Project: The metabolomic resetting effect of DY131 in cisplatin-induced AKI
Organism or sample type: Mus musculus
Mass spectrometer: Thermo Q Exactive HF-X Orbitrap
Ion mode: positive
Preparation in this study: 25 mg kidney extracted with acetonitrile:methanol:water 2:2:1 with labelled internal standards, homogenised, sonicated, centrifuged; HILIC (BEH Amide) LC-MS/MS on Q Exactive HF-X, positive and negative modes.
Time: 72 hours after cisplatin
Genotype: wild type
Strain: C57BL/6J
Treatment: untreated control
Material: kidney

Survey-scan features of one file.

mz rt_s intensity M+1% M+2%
280.3 35 2.2e6 18 -
130.1 35 7.9e5 - -
279.2 35 6.6e5 - -
299.3 35 4.8e5 - -
372.3 35 4.7e5 - -
172.1 35 4.1e5 - -
386.3 36 6.6e6 30 -
361.3 36 1.3e6 - -
294.3 36 9.4e5 - -
324.3 36 6.9e5 - -
297.3 36 6.6e5 - -
860.6 36 5.1e5 - -
91.1 36 4.3e5 - -
118.1 36 3.8e5 - -
146.1 37 9.5e6 8 -
288.3 37 4.9e6 - -
337.3 37 4.3e6 - -
180.1 37 3.2e6 - -
339.3 37 2.3e6 - -
120.1 37 1.8e6 - -
245.2 37 1.2e6 - -
603.5 37 1.2e6 - -
208.2 37 4.9e5 - -
816.6 38 8.2e6 50 -
344.3 38 2.5e6 - -
578.5 38 2.1e6 - -
203.1 38 5.8e5 - -
102.1 38 5.6e5 - -
838.6 38 4.8e5 - -
806.6 39 1.1e8 52 24
792.6 39 8.9e7 49 15
834.6 39 1.4e7 49 -
810.6 39 1.4e7 46 16
818.6 39 1.4e7 54 22
832.6 39 6.8e6 56 -
830.6 39 5.5e6 56 -
790.6 39 4.7e6 - -
764.6 39 3.6e6 47 -
768.6 39 3.2e6 47 -
766.6 39 3.0e6 47 -
778.6 39 2.8e6 42 -
814.6 39 2.4e6 - -
774.5 39 1.8e6 56 -
184.1 39 1.4e6 - -
772.5 39 9.4e5 60 -
782.6 40 3.9e7 48 28
786.6 40 6.3e6 42 -
804.5 40 2.1e6 49 -
748.5 40 1.7e6 42 -
724.5 40 1.1e6 52 -
750.5 40 6.8e5 27 -
744.6 40 6.1e5 59 -
758.6 41 1.3e7 48 -
780.5 41 2.1e6 58 -
385.3 44 6.0e5 - -
196.1 47 3.9e5 - -
337.3 47 3.9e5 - -
122.1 48 2.1e6 - -
128.1 49 4.5e6 7 -
104.1 49 4.0e6 - -
173.1 49 6.8e5 12 -
102.1 49 4.8e5 - -
134.1 50 1.4e6 - -
116.1 50 3.6e5 - -
175.1 51 1.0e6 11 -
145.0 51 9.5e5 - -
756.6 51 6.4e5 - -
87.1 51 6.3e5 - -
90.1 52 2.3e6 - -
100.1 55 6.6e5 - -
108.1 56 6.6e6 7 -
125.1 56 2.5e6 - -
316.3 57 8.8e5 - -
246.2 59 4.6e5 - -
288.3 59 3.2e6 25 -
855.6 59 5.4e5 58 -
123.1 60 5.6e8 6 -
134.1 60 7.7e6 - -
164.1 60 3.7e6 - -
119.1 60 2.2e6 - -
80.0 60 1.4e6 - -
96.0 60 6.7e5 - -
603.5 60 4.2e5 - -
818.6 61 7.8e6 52 25
816.6 61 4.2e6 48 -
122.7 61 1.3e6 - -
732.6 61 1.0e6 42 -
127.1 61 5.0e5 - -
832.6 62 4.4e6 54 -
120.1 62 2.1e6 - -
577.5 62 1.5e6 37 -
182.1 62 4.5e5 - -
792.6 63 4.8e7 47 16
834.6 63 8.5e6 53 25
734.6 63 5.0e6 46 13
344.3 63 8.5e5 22 -
854.6 63 7.6e5 - -
806.6 64 5.8e7 50 22
810.6 64 8.2e6 46 -
830.6 64 3.2e6 55 -
790.6 64 2.6e6 56 -
130.1 64 2.1e6 - -
774.5 64 1.7e6 46 -
772.5 64 9.2e5 55 -
748.5 65 1.3e6 46 -
778.6 65 1.1e6 54 -
114.1 68 2.9e6 - -
86.1 69 9.1e5 - -
112.1 74 3.8e5 - -
780.5 76 1.2e6 47 -
145.0 76 1.2e6 - -
111.1 77 6.7e6 - -
110.1 78 5.3e5 - -
282.3 79 3.7e5 - -
147.1 80 9.4e5 - -
282.3 83 1.8e6 22 -
300.3 83 1.3e6 16 -
153.1 85 1.6e6 15 -
177.1 85 3.7e5 - -
280.3 86 9.7e5 - -
161.1 89 8.5e5 10 -
144.1 89 4.4e5 - -
299.1 91 5.1e5 - -
762.6 91 4.6e5 - -
250.1 92 4.2e6 10 -
136.1 93 1.5e6 - -
298.1 94 4.1e6 - -
791.6 102 4.6e5 - -
781.6 110 5.3e5 - -
246.2 112 5.9e5 12 -
740.5 118 1.9e6 46 -
130.1 119 1.6e6 - -
762.6 122 7.5e5 - -
804.5 124 3.7e5 - -
757.6 125 3.8e5 - -
244.3 128 4.3e5 - -
780.5 131 7.7e5 - -
167.1 131 3.8e5 - -
742.5 133 4.5e5 - -
758.6 136 1.7e7 47 -
760.6 136 8.2e6 40 11
732.6 136 1.4e6 42 -
788.6 136 9.0e5 - -
756.6 136 8.5e5 43 -
87.1 136 6.5e5 - -
744.6 136 5.5e5 - -
746.6 137 6.1e5 - -
177.1 139 4.0e5 - -
181.0 141 4.9e5 - -
734.6 145 1.0e7 43 10
84.1 146 4.2e5 - -
706.5 147 4.9e5 - -
150.1 149 3.9e5 - -
285.1 151 3.8e5 - -
181.0 153 8.7e5 - -
101.1 153 4.9e5 - -
222.1 153 3.9e5 - -
87.1 154 6.3e5 - -
204.1 155 6.0e5 12 21
137.0 155 5.6e5 - -
191.1 155 3.6e5 11 -
170.1 157 6.7e5 - -
385.3 158 3.8e5 29 -
864.6 159 9.5e5 59 21
816.6 160 1.1e7 55 -
878.6 160 7.4e5 53 27
814.6 161 4.1e6 42 -
854.6 161 3.1e6 48 28
774.5 162 6.9e6 52 -
772.5 163 3.4e6 47 -
750.5 163 2.0e6 35 -
752.6 163 1.0e6 - -
858.6 163 4.8e5 44 -
860.6 163 3.6e5 - -
818.6 164 2.0e7 52 25
748.5 164 4.7e6 50 -
834.6 165 2.4e7 49 19
832.6 165 1.1e7 55 -
830.6 165 7.3e6 51 -
792.6 165 1.2e8 50 15
810.6 165 2.2e7 51 -
790.6 165 4.8e6 - -
724.5 165 2.6e6 45 20
806.6 166 1.8e8 52 21
778.6 167 3.6e6 46 -
804.5 167 3.3e6 40 -
184.1 167 1.6e6 - -
782.6 168 7.9e7 47 -
812.6 168 3.4e6 52 23
768.6 169 1.3e7 53 15
766.5 169 9.0e6 48 -
780.5 169 7.2e6 - -
837.6 169 2.2e6 28 -
627.5 169 7.3e5 44 -
625.5 169 3.8e5 - -
784.6 170 3.8e7 47 -
786.6 170 3.1e7 42 21
764.5 170 1.0e7 44 -
754.5 170 8.0e5 - -
623.5 170 5.4e5 - -
740.5 171 1.2e7 43 -
772.6 171 1.4e6 51 -
599.5 171 1.1e6 37 -
774.6 171 6.1e5 - -
822.6 171 4.6e5 - -
760.6 172 5.1e7 40 11
756.6 172 4.6e6 54 -
746.6 172 4.2e6 43 -
744.6 172 3.5e6 45 -
184.1 172 1.7e6 - -
758.6 173 1.2e8 44 -
742.5 173 2.7e6 - -
734.6 174 8.4e7 46 12
732.6 174 1.0e7 44 -
730.5 174 1.6e6 - -
718.6 174 1.1e6 - -
716.5 175 2.8e6 45 -
720.6 175 2.1e6 50 -
575.5 175 4.5e5 38 -
706.5 176 5.2e6 34 -
692.6 176 5.8e5 47 -
199.0 176 5.4e5 - -
704.5 176 4.7e5 - -
257.1 177 1.7e6 9 -
181.0 178 3.0e6 6 -
222.1 178 1.1e6 9 -
165.1 178 7.2e5 - -
111.1 181 2.6e6 - -
336.1 183 5.4e6 25 -
352.2 183 1.3e6 - -
137.0 184 5.6e8 5 -
273.1 184 7.0e6 - -
178.1 184 4.1e6 - -
175.0 184 1.8e6 - -
119.0 184 1.5e6 - -
114.1 185 6.4e7 4 -
250.1 185 5.3e6 - -
159.0 185 5.0e6 12 -
136.6 185 1.9e6 - -
110.0 185 1.0e6 - -
200.1 185 6.6e5 - -
227.1 185 5.6e5 - -
268.1 186 5.1e8 10 1
404.1 186 6.5e6 14 -
272.1 186 1.6e6 - -
94.0 186 5.3e5 - -
136.1 187 1.3e8 - -
266.9 187 1.7e6 - -
177.1 187 6.8e5 - -
719.1 189 4.8e5 - -
709.1 190 8.9e5 - -
713.1 190 2.0e6 - -
711.1 190 1.6e6 - -
715.1 190 1.6e6 - -
717.1 190 8.4e5 - -
338.0 190 5.2e5 - -
104.1 191 4.1e5 - -
179.0 191 3.7e5 - -
188.1 192 1.1e6 - -
240.1 192 3.5e5 - -
320.1 193 1.7e6 18 -
198.0 193 8.6e5 - -
336.1 193 8.4e5 24 -
145.0 193 5.5e5 - -
340.1 193 3.5e5 - -
331.2 194 2.2e6 20 -
272.1 194 4.5e5 - -
87.1 195 4.9e5 - -
206.1 196 5.0e5 17 -
554.3 197 4.5e5 30 -
456.4 198 3.9e5 - -
703.6 199 2.2e7 41 -
701.6 199 1.1e7 42 -
472.3 199 1.6e6 31 -
454.4 199 3.7e5 - -
123.1 199 6.2e6 - -
181.0 199 4.8e6 6 2
128.1 199 3.8e6 8 -
448.3 199 3.6e6 33 16
226.1 199 1.4e6 12 -
112.1 199 1.1e6 - -
199.0 199 5.2e5 - -
84.1 199 4.7e5 - -
428.4 200 3.6e6 25 -
426.4 201 6.2e6 27 -
222.1 201 1.7e6 - -
165.1 201 1.3e6 - -
811.7 202 5.3e6 47 -
813.7 202 3.8e6 47 12
122.1 202 6.1e5 - -
158.1 202 5.3e5 - -
317.2 202 4.4e5 - -
424.3 203 7.8e6 24 -
130.1 203 1.6e6 6 -
809.7 203 9.0e5 48 -
799.7 203 3.7e5 - -
400.3 204 1.1e7 24 -
785.6 204 2.1e6 48 29
422.3 204 5.6e5 - -
162.1 204 4.4e5 - -
164.1 205 2.2e6 - -
398.3 205 1.1e6 - -
166.1 205 7.7e5 - -
757.6 205 4.3e5 - -
396.3 206 4.4e5 - -
731.6 207 9.0e5 49 -
190.0 207 8.7e5 12 -
729.6 207 7.1e5 - -
196.1 207 3.8e5 - -
372.3 208 8.3e5 26 -
725.6 208 7.9e5 46 -
703.6 209 8.7e7 42 10
701.6 209 4.5e7 43 -
184.1 209 6.3e6 5 -
391.8 209 6.4e5 - -
722.5 209 5.2e5 - -
723.5 209 4.8e5 41 -
99.0 209 4.5e5 - -
140.0 209 4.2e5 - -
125.0 209 4.2e5 - -
689.6 209 1.8e6 39 -
568.3 210 1.1e7 - -
142.0 210 3.4e6 - -
160.1 210 1.5e6 - -
675.5 210 1.0e6 45 -
124.0 210 7.1e5 - -
183.0 210 3.9e5 - -
569.3 211 7.4e6 20 -
368.3 211 6.9e5 29 -
544.3 212 1.5e7 30 15
506.4 212 6.8e5 - -
520.3 213 4.2e6 - -
522.4 214 1.3e7 - -
651.5 214 2.4e6 50 18
480.3 214 1.6e6 26 -
928.6 214 1.3e6 54 20
542.3 214 7.1e5 - -
911.6 214 6.3e5 - -
115.1 214 3.7e5 - -
627.5 215 7.6e6 44 12
128.1 215 3.9e6 - -
904.6 215 2.8e6 48 16
887.6 215 1.3e6 55 18
625.5 215 7.2e5 - -
520.3 216 2.8e7 27 -
623.5 216 2.2e6 51 -
900.6 216 8.4e5 52 -
466.3 216 4.7e5 - -
496.3 217 2.7e7 - -
552.4 217 2.1e6 32 -
599.5 217 1.8e6 39 19
527.3 217 1.1e6 - -
385.3 217 9.4e5 - -
464.3 217 6.4e5 - -
876.6 217 4.9e5 - -
315.1 217 4.0e5 - -
524.4 218 4.4e7 - -
502.3 218 4.0e6 30 -
836.5 218 1.9e6 53 26
550.4 218 1.2e6 - -
361.3 218 1.2e6 32 -
494.3 218 7.2e5 - -
812.5 219 5.2e6 46 15
538.4 219 2.2e6 31 -
603.5 219 3.5e5 51 -
524.4 219 1.1e8 29 5
438.3 219 9.5e5 - -
522.4 220 1.8e7 - -
808.5 220 1.2e6 50 -
810.5 220 6.2e5 - -
510.4 221 4.4e6 - -
784.5 221 2.0e6 48 16
1019.7 221 4.7e5 58 -
520.3 222 1.4e7 28 -
442.4 222 5.5e5 - -
496.3 223 1.9e8 27 5
991.7 223 3.9e6 46 -
104.1 223 6.6e5 - -
478.3 223 4.9e5 - -
508.4 224 2.2e6 30 -
518.3 224 2.0e6 30 -
534.3 224 6.7e5 - -
788.5 224 6.5e5 50 -
790.6 224 3.7e5 57 -
146.1 225 3.6e6 - -
502.3 225 2.2e6 - -
494.3 225 1.7e6 - -
148.0 225 7.9e5 - -
440.3 225 7.7e5 - -
480.3 226 2.6e6 - -
416.3 226 6.4e5 28 -
482.4 227 1.7e7 23 -
468.3 228 4.8e5 - -
454.3 229 3.3e6 22 -
120.1 231 3.9e5 - -
275.1 233 8.3e5 - -
526.4 233 6.6e5 28 -
155.1 234 4.9e5 - -
307.0 235 1.3e6 - -
540.3 235 5.1e5 - -
